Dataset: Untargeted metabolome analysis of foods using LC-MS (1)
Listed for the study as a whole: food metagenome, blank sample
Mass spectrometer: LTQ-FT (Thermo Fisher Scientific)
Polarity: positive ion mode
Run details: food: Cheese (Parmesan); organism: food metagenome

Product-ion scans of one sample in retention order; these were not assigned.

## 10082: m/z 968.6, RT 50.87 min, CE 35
473.3:999;
474.4:204;
496.3:74;
572.4:106;
837.5:79

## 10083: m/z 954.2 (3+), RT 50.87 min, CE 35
676.4:59;
739.1:116;
771.2:68;
812.8:131;
827.9:53;
872.3:60;
877.6:67;
886.3:629;
897.7:261;
920.6:999;
921.7:419;
927.0:205;
935.6:736;
936.2:480;
971.3:378;
991.6:491;
992.6:156;
1090.6:328;
1091.7:105;
1093.0:101;
1256.0:118;
1329.4:129;
1384.7:53;
1941.9:173;
1949.0:55;
1993.7:57;
1995.6:140;
1996.4:74

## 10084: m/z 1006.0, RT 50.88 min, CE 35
893.5:48;
903.3:71;
936.4:150;
962.6:999

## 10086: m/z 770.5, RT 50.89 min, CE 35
473.3:999;
572.4:179;
639.4:66;
752.6:41

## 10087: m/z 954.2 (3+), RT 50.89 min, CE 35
676.5:52;
739.0:73;
771.2:83;
812.6:68;
877.3:83;
886.2:558;
897.8:280;
920.5:908;
921.6:218;
926.6:98;
927.2:78;
935.8:999;
971.2:375;
991.6:506;
992.7:58;
1090.6:276;
1091.7:55;
1093.3:111;
1255.7:84;
1329.7:79;
1947.2:83;
1948.4:81;
1957.0:125;
1959.2:69;
1961.0:240;
1974.6:73;
1975.6:120;
1979.8:72

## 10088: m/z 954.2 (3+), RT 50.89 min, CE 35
676.5:44;
739.0:67;
771.0:81;
771.7:43;
877.6:56;
886.2:571;
897.8:273;
914.8:44;
920.5:900;
921.5:321;
926.9:195;
927.7:48;
935.8:999;
971.3:397;
991.6:455;
992.6:121;
1090.6:225;
1091.5:97;
1093.2:102;
1255.9:97;
1329.5:124;
1964.3:60;
1966.7:44;
1968.6:121;
1971.7:48;
1975.7:52;
1984.6:91;
1995.4:45

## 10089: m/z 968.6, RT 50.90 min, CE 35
473.3:999;
496.3:75;
572.4:119;
837.5:95;
950.6:53

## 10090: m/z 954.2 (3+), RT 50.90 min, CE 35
739.1:49;
886.0:184;
920.1:51;
920.7:346;
926.6:65;
935.5:554;
971.2:129;
991.5:213;
1090.6:166;
1255.7:56;
1329.5:86;
1870.6:400;
1897.5:71;
1905.2:114;
1909.9:110;
1914.8:865;
1930.1:59;
1942.0:68;
1947.1:206;
1956.0:95;
1957.6:118;
1971.5:48;
1977.4:251;
1981.2:140;
1984.2:148;
1989.4:999;
1994.3:57;
1996.0:65

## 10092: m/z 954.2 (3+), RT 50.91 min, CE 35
676.5:46;
739.0:80;
771.2:63;
812.7:70;
877.7:77;
886.1:580;
897.7:270;
920.5:801;
921.5:190;
926.8:156;
935.7:999;
971.1:229;
971.7:75;
991.6:452;
992.7:88;
1090.6:278;
1091.6:57;
1093.2:83;
1237.7:48;
1255.8:140;
1306.8:40;
1329.3:92;
1329.9:63;
1898.6:79;
1905.3:77;
1956.4:122;
1973.7:42;
1977.7:85

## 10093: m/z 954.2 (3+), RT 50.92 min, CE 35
676.4:43;
738.9:69;
771.0:46;
812.6:105;
871.9:52;
877.6:133;
886.2:579;
897.8:307;
920.5:958;
921.7:284;
926.9:180;
935.7:999;
936.7:56;
971.3:347;
991.6:515;
992.6:135;
1090.6:285;
1091.6:96;
1093.6:77;
1255.9:121;
1329.5:114;
1346.2:48;
1837.9:88;
1882.7:74;
1971.1:113;
1993.1:350

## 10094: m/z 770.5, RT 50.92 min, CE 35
473.3:999;
572.4:161;
639.4:81;
752.5:44

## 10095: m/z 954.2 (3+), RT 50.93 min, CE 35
771.0:84;
812.4:115;
872.0:93;
877.5:95;
886.0:410;
897.7:261;
920.6:999;
926.9:173;
935.6:816;
971.1:389;
991.6:564;
1090.7:319;
1255.8:85;
1329.2:104;
1880.3:169;
1911.4:87;
1921.2:84;
1936.6:203;
1960.7:80;
1974.8:101;
1980.5:130;
1981.3:208;
1985.5:127;
1989.0:99;
1990.1:121;
1991.9:90;
1992.7:83;
1995.8:632

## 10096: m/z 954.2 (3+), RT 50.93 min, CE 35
739.1:92;
771.2:101;
872.1:72;
877.4:72;
886.0:371;
886.6:217;
887.3:64;
898.0:340;
920.5:849;
921.5:335;
927.1:167;
935.8:999;
936.7:127;
970.9:119;
971.6:155;
991.6:458;
992.6:224;
1090.6:227;
1091.6:117;
1093.0:92;
1093.9:78;
1255.8:66;
1329.5:83;
1937.2:124;
1945.5:83;
1952.1:71;
1977.8:67;
1990.8:117

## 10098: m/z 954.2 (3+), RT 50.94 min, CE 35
812.7:58;
850.6:73;
872.0:70;
886.2:451;
890.5:53;
897.6:263;
920.6:999;
921.7:107;
926.8:75;
935.6:907;
936.6:65;
971.1:414;
991.5:455;
1090.6:313;
1093.2:91;
1306.9:55;
1329.3:73;
1837.7:136;
1892.3:51;
1917.1:119;
1919.1:60;
1958.8:218;
1972.8:89;
1980.3:81;
1987.0:526;
1992.7:540;
1994.7:62;
1998.8:77

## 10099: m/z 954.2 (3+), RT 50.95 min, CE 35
739.1:98;
812.8:82;
872.3:59;
877.6:106;
886.3:579;
887.0:77;
897.8:207;
898.5:73;
920.5:786;
921.6:313;
922.6:102;
926.9:160;
927.7:86;
935.8:999;
936.6:164;
971.3:279;
972.1:65;
991.6:498;
992.6:242;
1090.6:223;
1091.7:124;
1093.1:61;
1093.8:62;
1256.3:78;
1329.8:178;
1947.0:76;
1983.1:81;
1991.5:73

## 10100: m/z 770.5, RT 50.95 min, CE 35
473.3:999;
572.4:150;
639.4:85;
752.4:41

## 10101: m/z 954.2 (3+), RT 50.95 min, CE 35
739.1:70;
771.7:68;
812.8:102;
878.2:89;
886.4:528;
887.3:148;
898.1:336;
920.5:617;
921.6:580;
922.6:151;
927.0:114;
927.7:111;
935.9:999;
936.7:307;
971.4:196;
972.2:131;
991.6:409;
992.6:264;
993.7:81;
1090.6:240;
1091.7:191;
1093.9:78;
1256.4:137;
1329.6:87;
1330.3:88;
1990.0:414;
1998.6:83;
2000.0:102

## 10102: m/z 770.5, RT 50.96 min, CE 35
473.4:999;
474.3:481;
572.4:155;
573.3:79;
639.5:58;
640.6:46

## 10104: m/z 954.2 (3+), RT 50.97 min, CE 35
739.5:85;
812.8:99;
886.3:414;
887.1:94;
898.1:230;
920.5:572;
921.5:406;
927.0:134;
935.9:999;
936.8:197;
971.4:203;
991.6:345;
992.6:194;
1090.6:257;
1091.7:141;
1256.0:105;
1874.2:176;
1909.7:384;
1920.6:243;
1926.3:292;
1934.7:174;
1941.6:87;
1958.2:981;
1963.5:176;
1969.0:180;
1983.7:77;
1993.1:86;
1998.3:79

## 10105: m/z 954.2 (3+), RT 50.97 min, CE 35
739.0:74;
812.9:79;
878.1:89;
885.9:217;
886.6:326;
887.3:189;
898.1:244;
920.5:628;
921.6:619;
922.6:142;
927.2:119;
935.9:999;
936.5:329;
937.3:97;
971.5:228;
972.2:183;
991.7:344;
992.6:264;
993.7:75;
1090.6:179;
1091.6:158;
1093.8:118;
1256.5:178;
1329.7:89;
1871.7:147;
1944.8:100;
1988.7:116;
1989.7:89

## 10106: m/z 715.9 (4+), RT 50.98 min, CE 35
460.9:598;
496.4:194;
567.4:140;
591.2:249;
624.2:293;
647.8:683;
673.5:290;
676.4:330;
800.9:64;
823.3:49;
850.7:291;
886.2:682;
897.7:351;
920.6:833;
921.7:225;
935.7:644;
962.8:85;
971.2:999;
972.2:57;
991.5:60;
1093.2:85;
1901.2:68;
1908.8:49;
1918.7:195;
1936.9:120;
1946.1:57;
1995.0:190;
1999.6:107

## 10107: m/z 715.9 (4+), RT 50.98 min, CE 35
461.0:799;
496.4:192;
567.5:176;
591.1:485;
624.1:464;
648.0:996;
673.6:650;
676.4:450;
677.5:82;
801.3:116;
812.8:82;
850.8:376;
886.3:892;
897.8:579;
920.5:999;
921.6:459;
926.9:84;
935.8:952;
936.6:95;
962.5:196;
971.1:733;
971.7:741;
991.5:102;
1093.7:91;
1914.5:241;
1987.8:153;
1988.6:139;
1995.9:81

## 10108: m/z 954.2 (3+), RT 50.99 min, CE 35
739.8:217;
813.1:189;
886.2:240;
887.2:741;
898.7:467;
920.5:635;
921.6:999;
922.7:548;
927.9:170;
936.0:742;
936.6:683;
937.3:673;
972.0:379;
972.7:231;
991.5:303;
992.5:352;
993.6:288;
1091.7:283;
1092.6:197;
1093.9:176;
1257.4:149;
1331.1:159;
1908.4:157;
1935.8:508;
1947.4:232;
1961.4:169;
1993.9:205;
1997.2:234

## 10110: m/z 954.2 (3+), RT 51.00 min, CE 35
739.3:130;
771.3:95;
813.2:100;
872.2:68;
877.8:145;
886.4:574;
887.2:198;
898.2:295;
920.5:722;
921.6:613;
922.6:137;
927.3:158;
935.9:999;
936.8:304;
971.5:240;
972.3:92;
991.6:409;
992.6:305;
1090.6:208;
1091.7:201;
1092.8:74;
1093.8:120;
1256.3:183;
1329.9:176;
1915.9:149;
1957.9:168;
1975.6:123;
1989.7:160

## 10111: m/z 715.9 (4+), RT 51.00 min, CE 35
338.8:50;
461.0:485;
496.5:121;
567.5:200;
591.1:312;
624.3:249;
647.8:629;
673.0:55;
673.6:324;
676.5:312;
801.2:105;
850.6:224;
877.5:50;
886.2:507;
897.7:315;
920.5:874;
921.6:209;
935.6:397;
936.3:168;
962.3:59;
971.3:999;
991.6:101;
1093.4:115;
1948.0:117;
1979.8:147;
1980.6:173;
1984.4:192;
1985.8:350

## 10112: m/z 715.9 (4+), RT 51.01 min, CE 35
461.0:590;
496.5:221;
567.5:161;
591.2:298;
624.2:280;
647.9:552;
673.6:355;
676.4:269;
677.6:63;
850.7:251;
886.3:635;
897.8:353;
920.5:762;
921.5:266;
927.2:63;
935.7:562;
936.7:87;
962.5:60;
971.3:999;
972.1:90;
991.6:90;
1093.3:82;
1904.1:91;
1924.6:105;
1970.5:69;
1973.3:151;
1981.0:298;
1989.8:178

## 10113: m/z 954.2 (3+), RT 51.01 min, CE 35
886.4:381;
887.2:935;
898.4:322;
920.5:639;
921.5:903;
922.5:654;
923.7:153;
927.5:216;
928.2:246;
935.9:493;
936.5:999;
937.2:782;
971.9:131;
972.5:236;
991.6:331;
992.7:500;
993.6:210;
1091.1:364;
1091.8:268;
1092.7:178;
1257.3:206;
1331.0:311;
1949.7:491;
1966.0:701;
1989.3:473;
1991.4:799;
1993.2:295;
1998.7:532

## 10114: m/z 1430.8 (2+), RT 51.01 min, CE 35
676.5:191;
920.5:408;
921.6:90;
991.6:513;
1090.6:106;
1337.4:92;
1346.0:455;
1384.8:73;
1476.9:117;
1540.8:136;
1623.8:99;
1771.0:242;
1772.2:72;
1842.0:78;
1870.0:770;
1871.0:469;
1872.2:115;
1881.1:116;
1900.8:197;
1917.2:130;
1922.3:97;
1941.1:999;
1942.2:535;
1947.0:114;
1965.1:333;
1974.3:123;
1975.3:70;
1980.6:416

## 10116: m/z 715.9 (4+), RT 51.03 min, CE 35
461.0:481;
496.4:169;
567.5:167;
591.2:291;
624.1:407;
647.8:642;
673.5:348;
676.4:300;
801.1:97;
823.4:76;
850.8:200;
877.5:83;
886.0:334;
886.7:236;
897.8:361;
920.5:791;
921.6:277;
926.8:78;
935.7:584;
957.3:71;
962.5:126;
971.2:999;
1093.3:110;
1925.5:268;
1957.1:119;
1958.2:294;
1960.5:201;
1982.2:78

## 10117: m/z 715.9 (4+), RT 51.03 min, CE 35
461.0:673;
496.5:166;
567.6:194;
591.2:390;
624.2:460;
647.9:787;
673.0:102;
673.7:330;
676.4:280;
677.5:80;
737.4:70;
812.5:79;
850.8:269;
886.3:686;
897.9:400;
920.6:955;
921.6:278;
927.1:116;
935.5:387;
936.1:309;
962.8:131;
970.9:201;
971.6:999;
991.6:70;
1093.4:119;
1895.3:65;
1907.6:68;
1956.2:88

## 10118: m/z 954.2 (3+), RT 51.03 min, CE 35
878.2:132;
886.6:219;
887.4:399;
898.7:447;
920.6:407;
921.7:609;
922.5:320;
923.4:155;
927.9:138;
935.9:246;
936.8:999;
937.7:120;
971.8:118;
972.9:193;
991.6:168;
992.7:250;
993.6:201;
994.6:85;
1090.6:104;
1091.7:112;
1092.7:113;
1331.1:86;
1919.3:388;
1924.2:116;
1969.5:252;
1974.3:109;
1983.7:262;
1988.5:111

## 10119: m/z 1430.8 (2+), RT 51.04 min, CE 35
676.5:201;
920.6:511;
921.7:85;
991.5:400;
992.6:86;
1090.6:71;
1169.0:83;
1346.1:387;
1384.8:71;
1476.8:132;
1540.8:150;
1623.8:131;
1700.1:70;
1771.0:247;
1842.0:81;
1870.1:952;
1871.1:380;
1881.0:117;
1882.2:81;
1933.0:77;
1941.1:999;
1942.2:473;
1954.7:119;
1958.1:105;
1959.8:72;
1963.5:118;
1987.2:143;
1999.8:172

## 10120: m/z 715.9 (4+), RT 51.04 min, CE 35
460.9:564;
496.4:121;
567.4:137;
591.0:153;
602.9:95;
624.1:244;
647.7:513;
673.4:301;
676.5:260;
729.2:70;
812.7:71;
850.7:197;
886.1:392;
897.8:445;
920.5:859;
921.4:172;
926.8:84;
935.6:619;
962.3:90;
971.3:999;
991.7:95;
1093.2:71;
1901.3:121;
1910.6:68;
1939.9:121;
1982.2:70;
1986.1:130;
1994.5:84

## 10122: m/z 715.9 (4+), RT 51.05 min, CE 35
460.8:374;
496.3:129;
567.5:80;
591.1:296;
623.9:196;
647.7:528;
673.3:396;
676.5:299;
801.1:102;
850.7:188;
886.1:451;
897.6:319;
920.6:844;
921.6:143;
935.6:520;
962.6:74;
971.2:999;
991.6:73;
1093.0:86;
1822.4:137;
1954.5:132;
1977.0:83;
1984.1:160;
1986.7:95;
1992.2:210;
1993.0:116;
1994.8:131;
1999.5:143

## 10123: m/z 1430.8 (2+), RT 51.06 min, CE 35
676.4:166;
920.5:425;
921.5:183;
991.6:387;
992.5:187;
1090.6:84;
1169.1:78;
1237.7:86;
1346.1:333;
1346.9:168;
1384.8:106;
1477.0:91;
1540.8:101;
1623.9:93;
1770.9:165;
1772.1:172;
1843.2:92;
1870.1:510;
1871.1:789;
1872.2:133;
1881.0:93;
1882.2:96;
1941.1:629;
1942.2:999;
1943.3:159;
1968.6:92;
1974.2:126;
1989.6:143

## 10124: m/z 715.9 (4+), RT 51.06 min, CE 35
338.8:83;
461.0:662;
496.5:237;
567.7:219;
591.3:402;
624.2:430;
647.9:896;
673.6:391;
676.4:385;
677.5:131;
680.3:97;
850.8:275;
886.1:336;
886.8:372;
897.6:119;
898.2:331;
920.5:999;
921.6:403;
927.1:110;
935.8:643;
936.7:139;
962.8:129;
971.1:568;
971.7:748;
991.7:99;
1093.9:86;
1969.5:183;
1989.7:115

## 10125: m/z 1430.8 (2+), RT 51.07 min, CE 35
676.4:195;
920.5:552;
921.6:110;
991.5:508;
992.7:146;
1090.6:136;
1237.7:83;
1346.0:470;
1384.8:100;
1477.0:111;
1541.0:120;
1624.0:91;
1654.0:87;
1771.0:209;
1772.1:143;
1842.1:97;
1870.0:999;
1871.1:431;
1881.1:92;
1891.1:123;
1918.6:207;
1926.9:206;
1941.1:981;
1942.1:683;
1955.5:375;
1961.8:399;
1991.8:815;
1998.9:114

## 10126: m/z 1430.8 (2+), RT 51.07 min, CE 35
676.4:158;
920.6:409;
991.6:316;
1090.6:57;
1345.9:322;
1384.8:76;
1477.0:97;
1540.9:135;
1624.0:79;
1654.0:62;
1770.9:200;
1842.1:88;
1870.2:805;
1881.1:87;
1895.4:160;
1921.6:66;
1941.1:999;
1945.1:62;
1946.6:60;
1962.0:102;
1963.5:102;
1973.1:59;
1974.4:64;
1977.3:247;
1982.4:66;
1989.7:318;
1994.6:294;
1996.7:117

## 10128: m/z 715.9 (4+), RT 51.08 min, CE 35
338.9:56;
460.8:403;
496.5:144;
567.3:97;
591.0:240;
624.0:238;
647.7:402;
673.3:187;
676.4:270;
729.2:79;
800.8:64;
823.6:57;
850.6:179;
877.5:57;
886.1:507;
897.6:380;
920.6:924;
921.6:93;
935.7:581;
962.4:104;
971.2:999;
1093.1:98;
1931.5:89;
1949.1:123;
1955.2:212;
1969.0:208;
1986.0:192;
1999.3:333

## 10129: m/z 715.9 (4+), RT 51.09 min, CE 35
461.0:726;
496.6:145;
567.6:175;
591.0:227;
591.7:110;
624.2:406;
647.9:777;
673.7:284;
676.4:269;
677.5:107;
801.2:76;
850.9:273;
886.0:340;
886.7:406;
898.0:422;
920.6:793;
921.6:303;
935.9:642;
962.4:65;
971.3:999;
972.1:151;
991.5:87;
1093.8:66;
1947.5:130;
1951.5:134;
1966.7:66;
1973.6:68;
1975.8:215

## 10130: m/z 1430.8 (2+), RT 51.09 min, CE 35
676.5:179;
920.6:578;
921.6:249;
991.6:522;
992.6:302;
1090.6:160;
1091.6:104;
1169.0:131;
1237.6:96;
1346.1:423;
1346.9:135;
1384.6:91;
1476.7:95;
1477.9:117;
1624.0:108;
1771.0:252;
1772.1:209;
1870.0:683;
1871.1:890;
1872.1:239;
1882.1:114;
1940.6:102;
1941.2:805;
1942.1:999;
1943.1:253;
1956.3:90;
1986.0:210;
1997.7:160

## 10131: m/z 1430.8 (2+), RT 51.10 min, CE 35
676.5:122;
920.5:424;
991.6:446;
1090.6:90;
1237.7:74;
1337.4:71;
1345.7:359;
1384.8:93;
1477.0:121;
1540.9:98;
1623.9:80;
1654.0:107;
1771.1:207;
1842.0:130;
1870.0:885;
1880.9:75;
1888.8:135;
1913.1:82;
1941.1:999;
1943.9:128;
1949.9:100;
1959.0:285;
1961.6:121;
1971.7:86;
1979.5:100;
1986.3:64;
1991.3:406;
1998.8:153

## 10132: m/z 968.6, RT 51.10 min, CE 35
473.3:999;
474.3:374;
496.4:64;
572.4:58;
837.5:55;
951.5:45

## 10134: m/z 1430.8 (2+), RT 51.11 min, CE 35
676.5:111;
920.5:375;
921.5:247;
991.5:362;
992.6:258;
1091.5:112;
1338.2:85;
1346.5:510;
1384.8:89;
1385.8:76;
1478.0:90;
1541.1:85;
1623.8:92;
1625.0:71;
1770.9:105;
1772.0:146;
1843.1:69;
1870.2:376;
1871.1:619;
1872.1:242;
1882.0:103;
1914.1:78;
1925.0:92;
1932.4:120;
1941.0:516;
1942.1:999;
1943.1:290;
1982.0:88

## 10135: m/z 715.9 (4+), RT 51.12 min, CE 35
460.9:725;
461.5:176;
496.5:277;
567.9:167;
591.1:376;
623.9:252;
624.6:364;
647.9:827;
673.6:477;
676.5:544;
677.5:85;
850.7:292;
886.3:679;
887.2:167;
898.1:457;
920.6:999;
921.6:422;
926.9:168;
935.9:998;
936.6:115;
963.0:142;
971.1:915;
971.7:878;
991.7:92;
1844.0:184;
1929.8:86;
1937.8:173;
1984.4:180

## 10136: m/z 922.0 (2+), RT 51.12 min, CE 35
429.1:83;
543.1:112;
570.4:179;
572.4:124;
583.4:158;
660.6:134;
665.8:104;
677.5:362;
678.6:410;
698.6:447;
699.5:150;
701.4:81;
717.4:121;
718.4:113;
719.2:263;
776.3:63;
793.3:98;
794.5:140;
797.2:77;
809.6:79;
833.4:72;
855.5:86;
864.4:277;
894.7:124;
904.6:465;
1145.6:999;
1146.7:134;
1599.8:103

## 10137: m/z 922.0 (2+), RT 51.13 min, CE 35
326.2:116;
351.1:67;
426.4:65;
450.3:73;
451.3:80;
473.3:76;
474.4:74;
570.3:105;
571.3:193;
658.5:91;
659.5:141;
676.5:427;
677.5:999;
678.6:108;
690.4:95;
717.3:112;
718.4:502;
719.6:75;
757.5:81;
775.5:156;
792.5:109;
793.4:165;
824.6:91;
884.8:77;
893.7:117;
903.5:622;
904.6:181;
1031.8:122

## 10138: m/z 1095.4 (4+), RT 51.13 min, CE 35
995.8:93;
1861.1:105;
1903.9:57;
1930.2:49;
1932.0:98;
1934.6:93;
1941.9:59;
1948.1:72;
1950.7:44;
1954.1:411;
1957.0:159;
1969.9:46;
1973.6:580;
1979.5:226;
1983.7:77;
1984.7:115;
1985.7:50;
1990.6:999;
1992.3:420;
1993.9:196;
1995.9:64

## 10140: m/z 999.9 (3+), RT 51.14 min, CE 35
1901.0:186;
1915.1:189;
1924.3:73;
1937.0:62;
1938.8:43;
1940.5:176;
1946.5:89;
1952.7:196;
1957.5:698;
1959.0:59;
1962.8:80;
1967.0:999;
1969.9:264;
1971.6:486;
1972.3:283;
1974.5:85;
1975.4:166;
1977.3:125;
1981.1:136;
1982.3:102;
1987.0:206;
1989.7:90;
1992.0:297;
1995.1:151;
1997.3:56;
1998.3:92

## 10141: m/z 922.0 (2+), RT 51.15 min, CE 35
325.8:151;
327.0:139;
387.0:154;
549.4:130;
550.1:112;
583.3:380;
678.1:565;
691.4:180;
698.5:845;
780.3:103;
791.9:125;
803.3:106;
864.5:534;
866.8:104;
874.4:337;
879.7:238;
887.7:132;
894.8:309;
904.4:999;
905.8:115;
1145.8:853;
1278.8:166;
1647.4:258;
1711.7:152;
1734.1:164;
1828.3:163;
1841.6:114;
1842.8:457

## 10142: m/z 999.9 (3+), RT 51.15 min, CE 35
792.4:242;
793.5:61;
863.4:286;
864.5:75;
926.0:69;
974.9:48;
1068.4:999;
1103.8:948;
1225.7:115;
1910.6:238;
1976.5:42;
1980.4:85;
1981.0:319;
1986.4:91;
1990.5:51;
1991.3:85;
1998.3:51;
1999.9:148
